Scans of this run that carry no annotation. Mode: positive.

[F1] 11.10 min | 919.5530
{919.5562, 1.00}, {859.5383, 0.12}, {663.3470, 0.09}, {604.3304, 0.10}, {603.3240, 0.26}, {591.2525, 0.10}, {544.3052, 0.11}, {543.3057, 0.15}, {472.2790, 0.11}, {471.2702, 0.28}, {411.2519, 0.09}, {347.1254, 0.23}, {280.1958, 0.09}, {279.1934, 0.66}, {265.1225, 0.39}, {237.1224, 0.09}, {205.1399, 0.08}, {151.1159, 0.09}

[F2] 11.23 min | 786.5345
{786.5303, 0.14}, {781.5457, 0.11}, {737.5078, 0.08}, {724.4930, 0.09}, {679.4586, 0.10}, {666.4474, 0.07}, {665.4528, 0.09}, {621.4143, 0.08}, {504.3211, 0.07}, {431.2777, 0.10}, {424.2700, 0.08}, {396.2928, 0.07}, {389.2480, 0.09}, {161.1147, 0.10}, {133.0869, 0.08}, {125.0897, 0.20}, {124.0872, 1.00}, {123.0936, 0.12}

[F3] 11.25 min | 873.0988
{873.1099, 0.10}, {871.5719, 1.00}, {767.5181, 0.10}, {709.4608, 0.11}, {649.4159, 0.11}, {607.3956, 0.10}, {595.2742, 0.17}, {594.2779, 0.24}, {593.3821, 0.11}, {593.2732, 0.51}, {592.2662, 0.16}, {549.3553, 0.11}, {533.3344, 0.09}, {533.2560, 0.12}, {505.3292, 0.11}, {446.2940, 0.11}, {212.1152, 0.14}, {175.1357, 0.09}

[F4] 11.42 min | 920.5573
{920.5609, 0.56}, {883.5801, 0.05}, {683.2793, 0.05}, {682.4611, 0.05}, {663.3427, 0.07}, {648.4201, 0.05}, {603.3318, 0.06}, {543.3077, 0.05}, {473.2734, 0.12}, {472.2745, 0.34}, {471.2709, 1.00}, {411.2531, 0.09}, {383.2520, 0.06}, {321.2020, 0.06}, {288.1083, 0.06}, {279.1926, 0.14}, {173.0548, 0.06}, {115.0745, 0.05}

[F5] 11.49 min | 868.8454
{767.5158, 0.05}, {709.4735, 0.04}, {666.4456, 0.05}, {594.2803, 0.28}, {593.3802, 0.06}, {593.2750, 1.00}, {592.2654, 0.23}, {549.3598, 0.05}, {540.8657, 0.04}, {534.2548, 0.04}, {533.2524, 0.16}, {492.3259, 0.05}, {317.2096, 0.05}, {208.1362, 0.05}, {186.1270, 0.05}, {175.1301, 0.07}, {173.1208, 0.05}, {115.0766, 0.06}

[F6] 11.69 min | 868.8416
{797.5302, 0.05}, {794.5415, 0.05}, {781.5266, 0.06}, {665.4464, 0.06}, {594.2789, 0.28}, {593.3772, 0.05}, {593.2750, 1.00}, {592.2662, 0.34}, {569.3658, 0.05}, {564.3821, 0.05}, {562.8672, 0.05}, {533.2512, 0.11}, {453.2879, 0.05}, {425.7800, 0.05}, {389.2517, 0.05}, {205.1425, 0.06}, {175.1328, 0.07}, {97.0604, 0.05}

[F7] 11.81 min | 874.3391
{874.3362, 0.18}, {872.5790, 0.67}, {871.5734, 1.00}, {723.4893, 0.13}, {679.4464, 0.10}, {665.4391, 0.18}, {621.4160, 0.10}, {595.2826, 0.10}, {594.2764, 0.35}, {593.2757, 0.84}, {592.2670, 0.24}, {534.2571, 0.11}, {533.2565, 0.16}, {375.2372, 0.12}, {179.1158, 0.14}, {175.1322, 0.11}, {173.1168, 0.14}, {103.0759, 0.14}

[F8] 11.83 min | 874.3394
{874.3441, 0.22}, {872.5790, 0.69}, {871.5726, 0.93}, {838.0616, 0.18}, {825.5485, 0.17}, {737.5021, 0.16}, {723.4802, 0.16}, {679.4575, 0.16}, {665.4481, 0.20}, {621.4166, 0.19}, {595.2786, 0.21}, {594.2802, 0.44}, {593.2784, 1.00}, {592.2649, 0.34}, {533.2607, 0.17}, {175.1341, 0.15}, {117.0925, 0.18}, {115.0753, 0.19}

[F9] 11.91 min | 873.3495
{873.3513, 0.20}, {871.5719, 1.00}, {871.0939, 0.09}, {837.8165, 0.10}, {825.5713, 0.08}, {736.9887, 0.09}, {723.4849, 0.11}, {709.4645, 0.09}, {657.4304, 0.08}, {594.2784, 0.25}, {593.2760, 0.60}, {533.2579, 0.16}, {491.3158, 0.09}, {447.2919, 0.09}, {415.2633, 0.08}, {219.1594, 0.09}, {161.1158, 0.11}, {115.0775, 0.12}

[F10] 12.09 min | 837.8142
{837.8142, 1.00}, {834.3112, 0.13}, {781.5248, 0.27}, {767.5073, 0.13}, {724.4861, 0.14}, {723.4861, 0.17}, {709.4660, 0.15}, {679.4601, 0.17}, {651.4312, 0.16}, {621.4238, 0.18}, {607.4030, 0.17}, {591.3845, 0.13}, {563.3776, 0.18}, {491.3149, 0.17}, {424.2655, 0.20}, {375.2361, 0.12}, {175.1310, 0.17}, {117.0924, 0.15}

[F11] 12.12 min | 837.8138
{837.8139, 1.00}, {835.8320, 0.12}, {835.3332, 0.18}, {834.8130, 0.12}, {781.5189, 0.16}, {768.5134, 0.14}, {767.5095, 0.13}, {737.5052, 0.12}, {679.4572, 0.14}, {665.4451, 0.16}, {569.3748, 0.12}, {511.3347, 0.14}, {505.3350, 0.17}, {491.3161, 0.12}, {447.2888, 0.13}, {175.1317, 0.23}, {117.0907, 0.16}, {103.0733, 0.12}

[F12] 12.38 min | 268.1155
{268.1145, 0.42}, {208.0904, 0.08}, {200.1296, 0.09}, {187.1172, 0.14}, {186.1121, 1.00}, {173.0984, 0.07}, {172.0963, 0.49}, {112.0744, 0.09}, {101.0614, 0.23}

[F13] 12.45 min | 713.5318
{713.5321, 1.00}, {711.4362, 0.04}, {711.1661, 0.02}, {710.5705, 0.03}, {710.4547, 0.02}, {709.5890, 0.03}, {635.4145, 0.02}, {634.9409, 0.02}, {563.3805, 0.02}, {555.3571, 0.03}, {503.3203, 0.02}, {373.2260, 0.03}, {311.2867, 0.03}, {310.2750, 0.03}, {273.1838, 0.04}, {244.1620, 0.02}

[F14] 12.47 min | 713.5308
{713.5322, 1.00}, {709.5804, 0.02}, {649.4318, 0.03}, {621.4062, 0.03}, {607.3991, 0.03}, {504.3615, 0.03}, {491.3133, 0.03}, {477.2993, 0.02}, {402.2591, 0.02}, {310.2859, 0.03}, {309.2831, 0.05}, {301.2021, 0.02}, {194.1233, 0.02}, {180.1228, 0.03}

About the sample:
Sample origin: Cyanobacteria
Instrument: maXis
Data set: Cyanobacteria Plate 32 33 34
Repository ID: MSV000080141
